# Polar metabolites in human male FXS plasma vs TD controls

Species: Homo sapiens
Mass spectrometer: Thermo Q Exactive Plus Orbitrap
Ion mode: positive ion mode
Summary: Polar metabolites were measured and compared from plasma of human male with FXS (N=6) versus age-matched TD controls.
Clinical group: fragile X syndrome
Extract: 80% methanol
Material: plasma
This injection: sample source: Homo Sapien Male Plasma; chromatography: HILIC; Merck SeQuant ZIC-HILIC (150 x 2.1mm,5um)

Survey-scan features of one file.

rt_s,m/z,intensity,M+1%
272,142.061,7.3e4,-
272,227.063,6.1e4,-
272,204.123,5.6e4,-
272,157.061,4.7e4,-
273,143.154,3.0e5,-
273,188.055,1.7e5,-
273,211.107,1.2e5,-
273,139.106,8.4e4,-
274,115.073,2.6e5,-
274,205.082,2.0e5,-
274,182.129,1.3e5,-
274,197.092,8.6e4,-
274,173.096,5.9e4,-
276,114.086,2.0e5,-
276,189.123,1.7e5,-
276,175.144,1.7e5,-
276,99.043,1.3e5,-
276,90.055,1.2e5,-
276,142.050,1.2e5,-
276,159.076,1.2e5,-
276,217.056,1.1e5,-
276,302.196,7.3e4,-
277,195.113,2.2e5,-
277,99.056,2.0e5,-
277,210.133,1.2e5,-
277,170.096,9.7e4,-
279,296.149,1.9e5,-
279,155.092,1.7e5,-
279,192.113,1.1e5,-
279,189.113,7.5e4,-
280,258.169,3.8e5,-
280,281.127,3.0e5,-
280,279.159,1.4e5,-
280,168.149,1.1e5,-
280,284.331,8.3e4,-
282,127.050,1.8e5,-
282,94.066,1.6e5,-
282,170.092,1.4e5,-
282,162.102,1.3e5,-
282,124.039,1.1e5,-
